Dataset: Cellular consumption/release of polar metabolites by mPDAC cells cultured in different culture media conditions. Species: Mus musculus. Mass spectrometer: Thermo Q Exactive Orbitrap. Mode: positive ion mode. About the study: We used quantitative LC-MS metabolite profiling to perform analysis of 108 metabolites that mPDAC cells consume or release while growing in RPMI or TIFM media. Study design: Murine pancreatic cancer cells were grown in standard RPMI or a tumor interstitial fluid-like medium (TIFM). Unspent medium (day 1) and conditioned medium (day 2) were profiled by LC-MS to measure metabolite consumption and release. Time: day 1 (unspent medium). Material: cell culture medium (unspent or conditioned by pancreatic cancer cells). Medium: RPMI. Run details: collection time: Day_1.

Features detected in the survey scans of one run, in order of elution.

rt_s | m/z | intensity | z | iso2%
307 | 187.108 | 5.2e4 | - | -
307 | 333.123 | 4.7e4 | - | -
307 | 406.223 | 4.6e4 | - | -
307 | 210.113 | 4.4e4 | - | -
308 | 242.100 | 6.3e5 | - | -
308 | 211.138 | 1.3e5 | - | -
308 | 111.056 | 7.2e4 | - | -
308 | 300.202 | 6.8e4 | - | -
308 | 380.338 | 6.6e4 | - | -
308 | 451.401 | 6.4e4 | - | -
308 | 335.130 | 6.2e4 | - | -
308 | 234.161 | 5.4e4 | - | -
310 | 116.079 | 3.5e5 | - | -
310 | 251.131 | 3.3e5 | - | -
310 | 89.090 | 2.9e5 | - | -
310 | 158.112 | 2.4e5 | - | -
310 | 227.125 | 1.7e5 | - | -
310 | 246.115 | 8.9e4 | - | -
310 | 300.278 | 7.9e4 | - | -
310 | 531.291 | 7.6e4 | - | -
310 | 172.093 | 7.5e4 | - | -
310 | 352.198 | 7.1e4 | - | -
310 | 86.071 | 6.9e4 | - | -
310 | 193.128 | 6.0e4 | - | -
310 | 174.186 | 6.0e4 | - | -
310 | 522.873 | 5.7e4 | - | -
310 | 518.902 | 5.0e4 | - | -
310 | 165.105 | 4.6e4 | - | -
310 | 333.177 | 4.5e4 | - | -
311 | 228.173 | 4.0e5 | - | -
311 | 139.067 | 3.1e5 | - | -
311 | 454.420 | 3.0e5 | - | -
311 | 228.145 | 2.5e5 | - | -
311 | 115.064 | 1.9e5 | - | -
311 | 336.196 | 1.7e5 | - | -
311 | 218.139 | 9.2e4 | - | -
311 | 209.154 | 6.1e4 | - | -
311 | 523.463 | 5.9e4 | - | -
311 | 173.118 | 5.8e4 | - | -
311 | 366.373 | 5.2e4 | - | -
311 | 98.072 | 5.0e4 | - | -
312 | 184.097 | 1.4e5 | - | -
312 | 136.049 | 8.6e4 | - | -
312 | 345.226 | 8.2e4 | - | -
312 | 324.092 | 7.7e4 | - | -
312 | 117.052 | 6.7e4 | - | -
312 | 278.248 | 6.2e4 | - | -
312 | 287.208 | 6.1e4 | - | -
312 | 444.218 | 5.9e4 | - | -
312 | 272.151 | 5.3e4 | - | -
312 | 255.145 | 5.1e4 | - | -
312 | 180.094 | 4.6e4 | - | -
312 | 294.207 | 4.5e4 | - | -
313 | 202.108 | 2.5e5 | - | -
313 | 117.080 | 2.3e5 | - | -
313 | 116.071 | 7.0e4 | - | -
313 | 133.064 | 5.7e4 | - | -
313 | 117.068 | 5.5e4 | - | -
313 | 221.116 | 5.4e4 | - | -
313 | 142.117 | 4.7e4 | - | -
314 | 99.056 | 3.1e5 | - | -
314 | 361.174 | 2.8e5 | 1 | -
314 | 152.071 | 2.2e5 | - | -
314 | 134.060 | 8.6e4 | - | -
314 | 117.101 | 8.1e4 | - | -
314 | 358.155 | 7.6e4 | - | -
314 | 245.195 | 6.8e4 | - | -
314 | 117.119 | 6.1e4 | - | -
314 | 142.134 | 5.6e4 | - | -
314 | 354.286 | 5.1e4 | - | -
316 | 237.088 | 1.1e5 | - | -
316 | 291.134 | 6.1e4 | - | -
316 | 103.087 | 5.8e4 | - | -
316 | 136.097 | 5.8e4 | - | -
316 | 241.146 | 5.5e4 | - | -
316 | 188.958 | 4.4e4 | - | -
317 | 204.124 | 1.7e5 | - | -
317 | 350.122 | 1.1e5 | - | -
317 | 310.238 | 7.7e4 | - | -
317 | 256.176 | 5.6e4 | - | -
317 | 225.173 | 5.4e4 | - | -
318 | 267.078 | 2.5e5 | - | -
318 | 228.089 | 9.1e4 | - | -
318 | 452.395 | 6.2e4 | - | -
318 | 199.108 | 4.8e4 | - | -
318 | 85.231 | 4.5e4 | - | -
319 | 135.123 | 9.9e4 | - | -
319 | 335.104 | 7.7e4 | - | -
319 | 292.119 | 7.6e4 | - | -
319 | 211.170 | 6.5e4 | - | -
319 | 284.198 | 6.2e4 | - | -
319 | 464.082 | 5.2e4 | - | -
320 | 158.118 | 1.5e5 | - | -
320 | 348.159 | 9.6e4 | - | -
320 | 356.372 | 8.8e4 | - | -
320 | 408.369 | 7.7e4 | - | -
320 | 253.196 | 7.6e4 | - | -
320 | 281.170 | 6.1e4 | - | -
320 | 496.422 | 5.2e4 | - | -
322 | 198.088 | 3.6e5 | - | -
322 | 166.065 | 2.6e5 | - | -
322 | 166.110 | 1.2e5 | - | -
322 | 250.043 | 1.2e5 | - | -
322 | 162.113 | 7.9e4 | - | -
322 | 350.413 | 7.3e4 | - | -
322 | 662.517 | 6.8e4 | - | -
322 | 155.118 | 4.7e4 | - | -
323 | 227.085 | 6.4e5 | - | -
323 | 131.049 | 4.7e5 | - | -
323 | 166.107 | 3.3e5 | - | -
323 | 153.141 | 3.1e5 | - | -
323 | 166.073 | 2.2e5 | - | -
323 | 166.114 | 1.7e5 | - | -
323 | 77.039 | 1.7e5 | - | -
323 | 166.101 | 1.7e5 | - | -
323 | 172.076 | 1.2e5 | - | -
323 | 168.077 | 8.0e4 | - | -
323 | 85.261 | 5.9e4 | - | -
323 | 125.920 | 5.3e4 | - | -
323 | 365.208 | 5.0e4 | - | -
323 | 138.040 | 4.9e4 | - | -
323 | 117.451 | 4.8e4 | - | -
323 | 143.322 | 4.5e4 | - | -
324 | 166.098 | 3.5e5 | - | -
324 | 166.071 | 2.7e5 | - | -
324 | 166.106 | 2.5e5 | - | -
324 | 159.577 | 1.8e5 | - | -
324 | 137.083 | 1.5e5 | - | -
324 | 416.216 | 1.3e5 | - | -
324 | 523.460 | 1.1e5 | - | -
324 | 158.082 | 1.1e5 | - | -
324 | 464.368 | 8.1e4 | - | -
324 | 138.067 | 7.2e4 | - | -
324 | 214.181 | 6.7e4 | - | -
324 | 98.852 | 6.7e4 | - | -
324 | 459.286 | 6.6e4 | - | -
324 | 133.073 | 6.5e4 | - | -
324 | 384.580 | 6.2e4 | - | -
324 | 411.560 | 5.8e4 | - | -
324 | 144.157 | 5.6e4 | - | -
324 | 130.062 | 5.4e4 | - | -
324 | 138.081 | 5.4e4 | - | -
324 | 93.070 | 5.0e4 | - | -
324 | 86.420 | 4.8e4 | - | -
324 | 85.233 | 4.7e4 | - | -
324 | 320.608 | 4.5e4 | - | -
325 | 144.081 | 2.9e5 | - | -
325 | 316.118 | 1.4e5 | - | -
325 | 331.166 | 1.2e5 | - | -
325 | 195.088 | 1.1e5 | - | -
325 | 247.140 | 1.0e5 | - | -
325 | 242.159 | 1.0e5 | - | -
325 | 191.165 | 8.9e4 | - | -
325 | 424.364 | 8.9e4 | - | -
325 | 548.299 | 7.5e4 | - | -
325 | 506.434 | 7.5e4 | - | -
325 | 104.062 | 7.4e4 | - | -
325 | 171.139 | 7.2e4 | - | -
325 | 213.094 | 7.0e4 | - | -
325 | 200.129 | 6.9e4 | - | -
325 | 128.709 | 6.6e4 | - | -
325 | 132.066 | 6.2e4 | - | -
325 | 146.713 | 5.5e4 | - | -
325 | 158.611 | 5.3e4 | - | -
326 | 131.050 | 6.4e5 | - | -
326 | 118.065 | 4.8e5 | - | -
326 | 210.051 | 4.0e5 | - | -
326 | 131.091 | 2.3e5 | - | -
326 | 244.064 | 1.9e5 | - | -
326 | 174.113 | 1.6e5 | - | -
326 | 159.575 | 1.4e5 | - | -
326 | 79.054 | 1.0e5 | - | -
326 | 352.322 | 9.8e4 | - | -
326 | 522.874 | 9.6e4 | - | -
326 | 189.124 | 9.5e4 | - | -
326 | 240.171 | 9.0e4 | - | -
326 | 256.782 | 7.8e4 | - | -
326 | 384.586 | 6.7e4 | - | -
326 | 221.040 | 6.7e4 | - | -
326 | 165.625 | 6.6e4 | - | -
326 | 283.166 | 6.5e4 | - | -
326 | 341.049 | 6.4e4 | - | -
326 | 107.608 | 5.6e4 | - | -
326 | 109.809 | 4.9e4 | - | -
326 | 78.099 | 4.7e4 | - | -
326 | 74.245 | 4.7e4 | - | -
328 | 404.219 | 6.4e5 | 1 | -
328 | 190.087 | 6.1e5 | 1 | -
328 | 167.084 | 5.9e5 | - | -
328 | 149.060 | 5.8e5 | 1 | -
328 | 103.054 | 3.5e5 | - | -
328 | 91.054 | 1.5e5 | - | -
328 | 424.152 | 1.5e5 | - | -
328 | 315.159 | 9.3e4 | - | -
328 | 424.007 | 8.7e4 | - | -
328 | 161.108 | 8.4e4 | - | -
328 | 487.991 | 8.1e4 | - | -
328 | 159.635 | 7.9e4 | - | -
328 | 216.144 | 7.6e4 | - | -
328 | 294.447 | 7.5e4 | - | -
328 | 586.856 | 7.4e4 | - | -
328 | 163.076 | 7.3e4 | - | -
328 | 168.150 | 7.2e4 | - | -
328 | 464.063 | 7.1e4 | - | -
328 | 98.842 | 6.8e4 | - | -
328 | 100.076 | 6.7e4 | - | -
328 | 312.403 | 6.1e4 | - | -
328 | 149.337 | 5.2e4 | - | -
328 | 829.388 | 5.1e4 | - | -
328 | 115.018 | 5.1e4 | - | -
328 | 97.533 | 4.7e4 | - | -
328 | 79.115 | 4.5e4 | - | -
329 | 166.077 | 4.8e5 | - | -
329 | 128.108 | 4.7e5 | - | -
329 | 377.175 | 3.1e5 | - | -
329 | 865.312 | 1.2e5 | - | -
329 | 662.498 | 9.9e4 | - | -
329 | 335.134 | 9.4e4 | - | -
329 | 159.518 | 8.4e4 | - | -
329 | 397.112 | 7.7e4 | - | -
329 | 211.764 | 7.0e4 | - | -
329 | 401.248 | 6.2e4 | - | -
329 | 138.056 | 6.2e4 | - | -
329 | 119.963 | 6.1e4 | - | -
329 | 344.228 | 6.0e4 | - | -
329 | 512.417 | 6.0e4 | - | -
329 | 326.197 | 5.9e4 | - | -
330 | 208.117 | 3.9e5 | - | -
330 | 503.422 | 2.2e5 | 1 | -
330 | 340.349 | 1.1e5 | - | -
330 | 261.114 | 9.2e4 | - | -
330 | 135.076 | 8.9e4 | - | -
330 | 263.135 | 8.0e4 | - | -
330 | 556.364 | 7.7e4 | - | -
330 | 350.418 | 6.9e4 | - | -
330 | 167.076 | 6.8e4 | - | -
330 | 260.865 | 6.5e4 | - | -
330 | 261.161 | 6.2e4 | - | -
330 | 341.085 | 6.0e4 | - | -
330 | 437.021 | 5.9e4 | - | -
330 | 115.618 | 5.8e4 | - | -
330 | 132.053 | 5.8e4 | - | -
330 | 138.070 | 5.8e4 | - | -
330 | 116.011 | 5.7e4 | - | -
330 | 271.458 | 5.6e4 | - | -
330 | 85.226 | 5.3e4 | - | -
330 | 386.327 | 4.8e4 | - | -
331 | 176.092 | 1.3e5 | - | -
331 | 107.049 | 1.1e5 | - | -
331 | 147.066 | 1.0e5 | - | -
331 | 392.288 | 8.0e4 | - | -
331 | 166.129 | 7.2e4 | - | -
331 | 224.129 | 6.4e4 | - | -
331 | 264.963 | 5.9e4 | - | -
331 | 411.562 | 5.8e4 | - | -
331 | 162.562 | 5.8e4 | - | -
331 | 237.908 | 5.7e4 | - | -
331 | 98.846 | 4.8e4 | - | -
331 | 395.814 | 4.6e4 | - | -
332 | 159.113 | 8.6e4 | - | -
332 | 271.361 | 5.8e4 | - | -
332 | 142.117 | 5.7e4 | - | -
332 | 88.809 | 5.6e4 | - | -
332 | 116.007 | 5.4e4 | - | -
332 | 332.150 | 5.0e4 | - | -
334 | 312.112 | 1.8e5 | - | -
334 | 505.244 | 6.1e4 | - | -
334 | 208.109 | 6.0e4 | - | -
334 | 232.155 | 5.2e4 | - | -
334 | 209.202 | 4.9e4 | - | -
335 | 187.058 | 2.8e5 | - | -
335 | 166.068 | 2.0e5 | - | -
335 | 237.137 | 1.7e5 | - | -
335 | 419.316 | 7.8e4 | - | -
335 | 147.081 | 7.1e4 | - | -
335 | 239.150 | 6.5e4 | - | -
335 | 310.238 | 6.2e4 | - | -
335 | 464.342 | 5.7e4 | - | -
335 | 205.119 | 5.7e4 | - | -
335 | 211.170 | 5.6e4 | - | -
336 | 383.218 | 9.4e4 | - | -
336 | 186.149 | 5.9e4 | - | -
336 | 166.032 | 5.5e4 | - | -
336 | 865.296 | 5.4e4 | - | -
337 | 183.106 | 1.6e5 | - | -
337 | 184.118 | 1.2e5 | - | -
337 | 255.207 | 5.3e4 | - | -
337 | 280.155 | 4.4e4 | - | -
338 | 189.074 | 3.9e5 | - | -
338 | 192.143 | 1.1e5 | - | -
338 | 106.537 | 7.5e4 | - | -
338 | 213.160 | 5.9e4 | - | -
340 | 266.183 | 6.7e4 | - | -
340 | 282.134 | 5.1e4 | - | -
341 | 145.118 | 2.0e5 | - | -
341 | 146.082 | 1.2e5 | - | -
341 | 139.098 | 8.6e4 | - | -
341 | 315.167 | 6.7e4 | - | -
341 | 405.200 | 5.8e4 | - | -
341 | 117.102 | 5.8e4 | - | -
342 | 233.112 | 2.3e5 | - | -
342 | 135.067 | 9.4e4 | - | -
342 | 656.893 | 8.4e4 | - | -
342 | 216.124 | 6.2e4 | - | -
342 | 338.119 | 5.9e4 | - | -
343 | 316.137 | 3.9e5 | 1 | -
343 | 317.099 | 9.5e4 | - | -
343 | 335.103 | 6.9e4 | - | -
343 | 365.208 | 4.7e4 | - | -
343 | 246.134 | 4.4e4 | - | -
344 | 211.130 | 5.9e5 | - | -
344 | 230.139 | 5.3e5 | - | -
344 | 394.189 | 8.3e4 | - | -
344 | 149.083 | 7.4e4 | - | -
344 | 297.218 | 5.8e4 | - | -
344 | 181.100 | 5.4e4 | - | -
344 | 138.092 | 4.7e4 | - | -
346 | 274.142 | 4.0e5 | - | -
346 | 213.125 | 2.8e5 | - | -
346 | 73.538 | 1.5e5 | - | -
346 | 212.129 | 1.3e5 | - | -
346 | 210.115 | 1.3e5 | - | -
346 | 314.089 | 7.5e4 | - | -
346 | 320.109 | 6.4e4 | - | -
346 | 187.108 | 5.5e4 | - | -
347 | 258.134 | 4.7e5 | 1 | -
347 | 248.150 | 2.4e5 | - | -
347 | 216.135 | 1.1e5 | - | -
347 | 316.102 | 6.1e4 | - | -
347 | 397.198 | 5.4e4 | - | -
347 | 125.091 | 5.3e4 | - | -
347 | 206.290 | 4.4e4 | - | -
348 | 372.133 | 7.0e4 | - | -
348 | 380.338 | 6.2e4 | - | -
348 | 196.098 | 5.1e4 | - | -
348 | 188.510 | 5.0e4 | - | -
348 | 296.124 | 4.9e4 | - | -
349 | 294.169 | 2.5e5 | - | -
349 | 169.098 | 5.3e4 | - | -
349 | 142.117 | 5.2e4 | - | -
349 | 155.082 | 4.6e4 | - | -
350 | 307.142 | 4.2e5 | 1 | -
350 | 128.954 | 3.0e5 | - | -
350 | 189.089 | 2.3e5 | - | -
350 | 302.125 | 1.4e5 | - | -
350 | 294.205 | 9.7e4 | - | -
350 | 398.129 | 9.6e4 | - | -
350 | 903.641 | 4.4e4 | - | -
352 | 136.043 | 2.7e5 | - | -
352 | 200.055 | 1.9e5 | - | -
352 | 297.163 | 1.1e5 | - | -
352 | 302.148 | 8.8e4 | - | -
352 | 175.002 | 7.8e4 | - | -
352 | 231.143 | 7.5e4 | - | -
352 | 934.499 | 7.5e4 | - | -
352 | 553.985 | 7.2e4 | - | -
352 | 341.098 | 5.7e4 | - | -
352 | 138.077 | 4.5e4 | - | -
353 | 180.019 | 2.9e5 | - | -
353 | 142.056 | 1.2e5 | - | -
353 | 176.092 | 8.4e4 | - | -
353 | 137.052 | 6.6e4 | - | -
353 | 278.102 | 6.3e4 | - | -
353 | 124.052 | 4.4e4 | - | -
354 | 240.110 | 3.0e5 | - | -
354 | 347.094 | 2.1e5 | - | -
354 | 167.083 | 8.5e4 | - | -
354 | 168.066 | 8.3e4 | - | -
354 | 464.365 | 6.5e4 | - | -
354 | 82.048 | 6.1e4 | - | -
354 | 224.343 | 5.0e4 | - | -
354 | 85.227 | 5.0e4 | - | -
355 | 159.089 | 5.2e5 | - | -
355 | 305.100 | 8.1e4 | - | -
355 | 283.166 | 5.6e4 | - | -
355 | 256.176 | 4.4e4 | - | -
356 | 141.060 | 4.0e5 | - | -
356 | 154.073 | 1.4e5 | - | -
356 | 187.121 | 1.3e5 | - | -
356 | 211.170 | 6.3e4 | - | -
356 | 163.108 | 6.0e4 | - | -
358 | 143.060 | 5.2e5 | - | -
358 | 183.090 | 4.4e5 | - | -
358 | 178.073 | 1.2e5 | - | -
358 | 142.079 | 1.1e5 | - | -
358 | 340.349 | 9.1e4 | - | -
358 | 172.153 | 7.4e4 | - | -
358 | 205.119 | 5.2e4 | - | -
359 | 280.140 | 4.8e5 | 1 | -
359 | 214.144 | 7.8e4 | - | -
359 | 314.180 | 5.2e4 | - | -
360 | 144.067 | 9.4e4 | - | -
360 | 262.129 | 9.1e4 | - | -
360 | 246.243 | 8.8e4 | - | -
360 | 279.160 | 8.7e4 | - | -
360 | 184.109 | 7.2e4 | - | -
361 | 195.135 | 4.7e5 | - | -
361 | 336.327 | 1.6e5 | - | -
361 | 398.375 | 1.4e5 | - | -
361 | 121.072 | 1.2e5 | - | -
